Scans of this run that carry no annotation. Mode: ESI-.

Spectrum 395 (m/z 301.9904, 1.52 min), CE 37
97.989 [16]
126.905 [100]
127.064 [21]
147.097 [17]
164.806 [16]
208.258 [18]

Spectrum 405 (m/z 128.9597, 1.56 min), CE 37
55.453 [49]
72.625 [100]
125.941 [50]

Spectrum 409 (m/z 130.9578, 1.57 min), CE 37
53.970 [20]
59.675 [19]
59.797 [19]
60.513 [19]
66.156 [20]
69.463 [19]
71.469 [100]
92.678 [19]
122.637 [27]

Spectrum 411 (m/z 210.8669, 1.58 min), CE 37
96.769 [5]
100.590 [5]
126.905 [100]
163.627 [6]
173.857 [5]
199.431 [5]

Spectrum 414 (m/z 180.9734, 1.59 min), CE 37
112.986 [100]

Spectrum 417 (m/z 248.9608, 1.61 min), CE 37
112.986 [100]

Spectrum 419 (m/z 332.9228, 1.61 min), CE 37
112.986 [100]
180.973 [6]

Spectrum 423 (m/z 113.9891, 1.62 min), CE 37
53.640 [79]
75.034 [86]
75.895 [93]
80.406 [100]
90.569 [84]
90.990 [91]
109.272 [94]

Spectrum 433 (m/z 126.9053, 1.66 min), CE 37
126.905 [100]
127.048 [1]

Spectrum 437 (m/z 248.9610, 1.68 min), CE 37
53.845 [3]
61.318 [3]
72.673 [5]
81.399 [3]
81.454 [3]
112.986 [88]
113.989 [100]

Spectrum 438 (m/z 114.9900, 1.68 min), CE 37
60.927 [83]
72.715 [84]
72.718 [100]
76.661 [72]
110.746 [82]

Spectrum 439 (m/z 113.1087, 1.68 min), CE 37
51.429 [60]
59.130 [61]
71.408 [62]
84.991 [100]
95.460 [67]

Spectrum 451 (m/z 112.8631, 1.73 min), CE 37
55.262 [20]
61.601 [21]
62.348 [19]
84.991 [100]

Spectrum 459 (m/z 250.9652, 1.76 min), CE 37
76.078 [6]
90.892 [6]
112.986 [73]
114.990 [100]

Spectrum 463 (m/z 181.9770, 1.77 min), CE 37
76.723 [10]
112.986 [62]
113.989 [100]
132.649 [9]
153.880 [9]

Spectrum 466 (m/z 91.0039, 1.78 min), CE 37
58.873 [100]

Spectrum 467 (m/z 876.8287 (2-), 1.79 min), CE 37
112.986 [100]
180.974 [14]
248.961 [61]
316.949 [41]
384.937 [16]
452.924 [7]

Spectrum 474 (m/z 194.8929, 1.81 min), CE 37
126.905 [100]

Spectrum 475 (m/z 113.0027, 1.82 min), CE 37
71.823 [15]
75.477 [19]
75.560 [17]
76.826 [17]
84.991 [100]

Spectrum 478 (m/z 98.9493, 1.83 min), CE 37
57.633 [2]
60.820 [2]
83.705 [2]
90.582 [3]
98.949 [100]

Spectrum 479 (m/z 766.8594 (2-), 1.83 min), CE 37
74.271 [4]
112.986 [100]
164.094 [3]
176.211 [4]
180.784 [3]
180.974 [7]
224.251 [3]
248.961 [34]
256.558 [3]
316.950 [19]
384.937 [7]
392.788 [4]
495.575 [3]
1504.129 [4]

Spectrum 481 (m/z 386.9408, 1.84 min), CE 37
61.002 [7]
61.042 [9]
71.087 [8]
107.934 [7]
112.986 [100]
114.990 [52]
173.965 [9]

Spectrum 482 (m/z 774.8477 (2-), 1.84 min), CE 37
65.474 [4]
72.979 [6]
75.890 [5]
77.067 [4]
90.182 [4]
112.986 [100]
143.262 [5]
145.253 [5]
180.974 [10]
248.961 [41]
316.948 [18]
330.187 [5]
390.107 [5]
421.372 [5]
766.057 [6]
1044.728 [5]
1149.057 [5]
1372.412 [6]

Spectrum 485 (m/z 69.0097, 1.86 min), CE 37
52.380 [83]
69.009 [100]

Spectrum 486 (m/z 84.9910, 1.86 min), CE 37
57.085 [100]
63.085 [82]
63.718 [72]
66.873 [70]
74.698 [67]

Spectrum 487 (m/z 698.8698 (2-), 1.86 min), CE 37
51.152 [6]
52.213 [7]
52.327 [6]
77.308 [5]
112.986 [100]
133.530 [6]
180.973 [14]
218.810 [7]
248.961 [32]
297.741 [7]
316.948 [11]
504.224 [6]
1318.824 [9]

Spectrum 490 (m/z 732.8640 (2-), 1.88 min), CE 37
54.281 [5]
56.663 [5]
61.518 [5]
63.840 [6]
72.554 [10]
112.986 [100]
113.423 [5]
181.156 [5]
248.960 [25]
316.948 [13]
360.607 [5]
397.940 [6]
1315.579 [7]

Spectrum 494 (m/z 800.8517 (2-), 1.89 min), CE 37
63.200 [4]
65.419 [4]
87.919 [4]
89.432 [4]
93.738 [4]
107.034 [4]
112.986 [100]
180.974 [6]
248.961 [41]
316.949 [6]
330.372 [4]
331.316 [5]
340.013 [5]
384.939 [5]
492.914 [4]
742.273 [5]
1320.009 [5]
1555.824 [5]

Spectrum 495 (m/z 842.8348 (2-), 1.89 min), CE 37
52.973 [7]
55.175 [6]
82.853 [6]
84.375 [6]
112.986 [100]
120.609 [7]
128.166 [6]
180.974 [10]
232.732 [7]
248.961 [45]
316.949 [15]
420.137 [6]
755.179 [9]
911.666 [9]
1216.036 [8]

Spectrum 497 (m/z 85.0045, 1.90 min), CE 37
70.736 [100]
82.554 [10]
85.004 [52]

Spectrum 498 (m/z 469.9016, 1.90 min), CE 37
59.083 [9]
112.986 [100]
113.989 [45]
248.964 [9]
453.030 [9]

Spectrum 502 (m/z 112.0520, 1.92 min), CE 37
51.388 [10]
56.807 [9]
58.513 [9]
60.067 [10]
66.378 [10]
78.364 [10]
101.675 [12]
112.052 [100]

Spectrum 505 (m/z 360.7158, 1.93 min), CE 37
73.039 [8]
88.002 [5]
126.905 [67]
360.716 [100]

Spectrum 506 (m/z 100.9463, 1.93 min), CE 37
56.960 [4]
57.035 [4]
58.895 [3]
100.946 [100]

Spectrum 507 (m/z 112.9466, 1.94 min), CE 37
51.690 [17]
54.007 [16]
56.534 [17]
84.991 [100]
88.274 [17]
91.870 [16]
101.543 [20]

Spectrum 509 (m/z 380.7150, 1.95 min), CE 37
126.905 [100]
380.715 [12]

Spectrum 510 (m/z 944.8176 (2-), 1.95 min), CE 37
70.773 [18]
112.986 [100]
180.974 [10]
248.961 [41]
316.949 [29]
384.936 [23]
452.925 [11]
520.915 [7]
1511.495 [3]

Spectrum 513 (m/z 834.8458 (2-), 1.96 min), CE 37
51.142 [3]
57.109 [4]
79.590 [4]
101.329 [4]
112.986 [100]
180.974 [6]
189.842 [7]
234.314 [4]
248.961 [30]
254.822 [4]
276.870 [4]
316.949 [25]
384.938 [7]
493.945 [4]
880.594 [5]

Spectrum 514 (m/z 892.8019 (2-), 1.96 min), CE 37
70.921 [11]
70.925 [6]
112.986 [100]
180.974 [13]
248.961 [55]
316.949 [34]
384.935 [18]
452.927 [4]
1779.352 [4]

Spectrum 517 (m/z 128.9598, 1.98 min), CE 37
71.496 [100]
102.208 [22]

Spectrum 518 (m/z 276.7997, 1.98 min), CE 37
71.060 [14]
71.064 [8]
79.091 [3]
106.069 [4]
126.905 [100]
152.055 [3]
184.814 [4]
250.901 [3]
276.800 [76]

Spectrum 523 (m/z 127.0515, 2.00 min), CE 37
126.905 [100]
127.049 [1]

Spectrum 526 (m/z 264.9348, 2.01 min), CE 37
112.986 [100]

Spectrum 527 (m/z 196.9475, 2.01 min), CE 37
58.334 [7]
76.079 [7]
83.391 [7]
87.371 [6]
104.482 [6]
112.986 [100]
126.905 [16]

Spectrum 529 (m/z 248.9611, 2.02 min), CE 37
112.986 [100]

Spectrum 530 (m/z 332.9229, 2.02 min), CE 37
112.986 [100]
180.974 [5]

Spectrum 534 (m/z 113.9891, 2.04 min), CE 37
53.266 [12]
58.258 [12]
66.690 [12]
70.397 [13]
70.875 [100]
80.489 [12]
103.422 [13]

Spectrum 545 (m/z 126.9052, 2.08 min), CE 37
126.905 [100]

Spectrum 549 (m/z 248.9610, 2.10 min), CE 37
60.072 [4]
112.986 [100]
113.989 [99]
132.128 [5]
194.868 [5]
231.900 [5]

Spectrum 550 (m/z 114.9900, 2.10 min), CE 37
57.167 [44]
67.432 [38]
72.004 [100]

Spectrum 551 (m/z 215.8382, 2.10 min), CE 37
57.239 [2]
72.316 [2]
126.905 [54]
215.838 [100]

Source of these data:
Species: Mus musculus
Mass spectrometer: Thermo Q Exactive Plus Orbitrap
Time: 60 min after glutamine
Treatment: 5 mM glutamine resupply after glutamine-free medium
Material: primary hepatocytes
Genotype: wild type
Sample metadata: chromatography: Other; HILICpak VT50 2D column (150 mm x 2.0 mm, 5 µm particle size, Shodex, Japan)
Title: GLS2KO vs WT mouse hepatocytes
Accession: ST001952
